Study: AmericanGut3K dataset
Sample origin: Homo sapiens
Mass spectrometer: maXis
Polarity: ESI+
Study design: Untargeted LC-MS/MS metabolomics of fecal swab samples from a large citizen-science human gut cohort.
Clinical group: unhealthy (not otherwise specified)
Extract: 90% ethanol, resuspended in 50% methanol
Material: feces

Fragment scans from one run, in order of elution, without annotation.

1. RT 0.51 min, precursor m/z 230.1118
230.1121 999, 184.1070 100, 182.9510 92, 132.0093 87, 183.1090 85, 116.0719 82, 183.0007 71, 130.0969 63, 187.9197 63, 141.0202 61, 183.9674 61, 170.9562 58, 126.0358 50, 219.0470 48

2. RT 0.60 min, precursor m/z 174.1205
174.1192 999, 92.9662 231, 150.0110 209, 165.0030 209, 151.0494 186, 154.9698 134

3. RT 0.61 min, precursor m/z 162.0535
162.0543 999, 145.9804 185, 131.9711 169, 104.0219 119, 136.0226 112, 110.0727 99, 145.0485 99, 134.0578 66, 144.0474 63

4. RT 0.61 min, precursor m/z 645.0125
645.0127 999, 298.0064 291, 517.9982 253, 259.0409 231, 506.0067 224, 80.9447 209, 261.0832 209, 479.8282 186, 546.0032 186, 215.0212 179, 294.2221 179, 642.5904 164, 428.0870 149, 551.0305 149

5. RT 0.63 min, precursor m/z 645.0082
645.0065 999, 549.9720 304, 246.1811 294, 247.0373 284, 381.4666 284, 485.0519 274, 604.2943 264, 152.0585 255, 251.0939 206, 295.0548 206, 356.7395 206, 389.0670 206, 257.9751 196, 300.8730 196

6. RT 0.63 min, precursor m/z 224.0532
162.0537 999, 163.0569 219, 164.0315 143, 106.0609 114, 159.9639 96, 149.1265 85, 151.1114 79, 136.0742 73, 206.0420 73, 138.0343 70, 164.0577 67, 141.9542 64, 209.1304 58, 134.0565 53

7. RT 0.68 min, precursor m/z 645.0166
258.9875 999, 494.8944 970, 643.0474 885, 470.8869 799, 125.0961 742, 297.9863 742, 221.0950 713, 455.3081 713, 109.0987 599, 232.1171 599, 426.0755 599, 296.8363 542, 603.0313 514, 305.0158 457

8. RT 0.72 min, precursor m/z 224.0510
162.0525 999, 206.0469 140, 106.0662 67, 110.0433 59, 165.1667 54, 123.0915 50, 136.9259 48, 149.0254 44, 162.0257 38, 159.9685 34, 117.9767 33, 134.9759 33, 161.0690 33

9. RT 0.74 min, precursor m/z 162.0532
162.0541 999, 134.0591 147, 125.9589 111, 145.0542 83, 105.0454 67, 117.0509 55, 144.0412 53

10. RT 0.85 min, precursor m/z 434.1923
434.1903 999, 395.2062 110, 415.1721 110, 247.9017 106, 318.2260 89, 377.1315 89, 338.3408 86, 362.8410 86, 198.8713 82, 218.0464 72, 362.1202 72, 393.8943 72, 159.0546 68, 235.0505 68

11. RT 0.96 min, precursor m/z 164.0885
120.0797 999, 164.0908 325, 148.0836 63, 136.9512 59, 151.9745 54, 123.0669 41

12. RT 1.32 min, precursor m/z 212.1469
195.1193 999, 133.0806 340, 89.0584 149, 182.0726 106, 153.0343 79, 177.9834 79, 114.0531 73, 193.1264 73, 143.9916 67, 165.0921 64, 210.1090 58, 151.0813 49, 151.0956 49

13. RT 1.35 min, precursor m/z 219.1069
217.1023 999, 202.1062 871, 219.1095 421, 103.0789 361, 124.0724 361, 90.0520 301, 123.1114 293, 184.1235 285, 100.0366 278, 158.9193 263, 214.9563 255, 172.0921 248, 214.9291 225, 203.0985 203

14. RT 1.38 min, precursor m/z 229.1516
157.9494 999, 168.8778 906, 146.9643 790, 128.9479 744, 229.1501 651, 114.9586 604, 170.0281 604, 140.0726 558, 206.9675 488, 112.0757 441, 123.9414 395

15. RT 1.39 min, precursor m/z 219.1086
217.1007 999, 219.1093 360, 90.0546 243, 131.0684 220, 145.0585 220, 202.1045 220, 196.1240 206, 184.9496 198, 176.9793 191, 114.9679 162, 103.0686 154, 135.0375 154, 119.0478 147, 95.0451 140

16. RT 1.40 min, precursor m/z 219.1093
217.1047 999, 219.1061 556, 90.0525 307, 202.1064 307, 130.0504 290, 137.0372 236, 84.0408 177, 154.9919 160, 184.0915 148, 193.0650 142, 196.9338 142, 178.9416 136, 175.0546 130, 194.9445 130

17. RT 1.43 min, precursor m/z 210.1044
163.0939 999, 103.0374 704, 89.0581 222, 87.0422 217, 163.0460 157, 164.0993 103, 107.0643 100, 77.0563 92, 101.9802 70, 193.0682 70, 104.0409 68, 195.1185 65, 125.0846 62, 166.9755 62

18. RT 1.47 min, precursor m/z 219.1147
217.1039 999, 85.0857 290, 195.0169 225, 135.0426 215

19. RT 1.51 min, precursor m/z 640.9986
602.0245 999, 541.5064 577, 148.8609 478, 535.9004 394, 395.1197 338, 225.0618 324, 231.0183 310, 530.9677 310, 245.9336 295, 504.5387 295, 639.3107 281, 473.1383 267, 622.0407 267, 430.8008 253

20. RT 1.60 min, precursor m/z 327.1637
327.1638 999, 239.1098 159, 138.8954 142, 219.0744 142, 317.2024 111, 325.3970 108, 138.1033 101, 319.1238 101, 290.1909 88, 86.0564 84, 191.1763 84, 238.1198 81, 325.1201 81, 170.0889 74

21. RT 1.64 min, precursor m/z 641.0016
401.1995 999, 524.1860 692, 622.0452 615, 548.8549 577, 278.8607 538, 267.9745 519, 391.1375 500, 563.8342 500, 394.0843 480, 478.8027 480, 129.0493 461, 313.1863 461, 423.8094 423, 509.9125 423

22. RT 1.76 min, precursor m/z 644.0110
644.0106 999, 641.0024 117, 602.0312 94, 302.1735 54, 408.9319 40, 573.0538 37, 641.5056 35, 453.9786 34, 341.2046 30, 638.9630 29, 453.1974 28, 582.0394 28, 439.0865 25, 389.9498 23

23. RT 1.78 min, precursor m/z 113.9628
90.9475 999, 113.9622 204, 95.0337 169, 108.9552 117

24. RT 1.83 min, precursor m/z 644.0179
602.0278 999, 640.9959 567, 552.0074 486, 367.1396 473, 506.8665 419, 146.0594 405, 634.2711 365, 263.9316 338, 304.8531 338, 336.0109 338, 609.5009 338, 188.0065 324, 437.9654 324, 641.8323 324

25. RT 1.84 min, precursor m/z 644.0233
641.0016 999, 440.0414 693, 602.0175 680, 306.9983 546, 486.1925 479, 532.9202 440, 481.0049 373, 467.7623 346, 393.9773 333, 414.8742 320, 545.2106 306, 267.1159 293, 409.9918 293, 425.9416 293

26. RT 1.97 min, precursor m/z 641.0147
602.0267 999, 603.0277 428, 295.1007 235, 251.0246 221, 284.1001 221, 561.9331 207, 275.9060 200, 318.8521 200, 327.1084 185, 174.0478 171, 263.9473 164, 303.1841 164, 205.1059 157, 282.1082 150

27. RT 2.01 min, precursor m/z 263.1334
261.1291 999, 263.1327 154, 118.9247 85, 260.9549 66, 134.0233 64, 245.1311 60, 186.0759 55, 168.1081 50, 121.0991 46, 258.9895 39, 164.1046 37

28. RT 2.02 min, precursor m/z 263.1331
261.1309 999, 263.1333 299, 121.0734 75, 170.9639 51, 258.9750 45, 209.1211 41, 204.0613 40, 261.1961 40, 202.1052 37, 156.9776 36, 166.0852 32, 129.0696 30, 180.9178 26, 136.0492 25

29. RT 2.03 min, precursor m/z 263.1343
261.1310 999, 263.1352 375, 261.2315 36, 159.0298 35, 224.9962 34, 212.9176 33, 131.0000 27, 219.1080 25, 240.8916 24, 261.0806 24, 194.0732 22

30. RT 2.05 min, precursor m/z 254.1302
239.1469 999, 133.0841 532, 89.0585 519, 103.0368 406, 207.1207 254, 121.0845 134, 131.0671 85, 235.1180 81, 147.0664 71, 151.0982 70, 208.1262 60, 104.0423 57, 87.0434 49, 177.1093 47
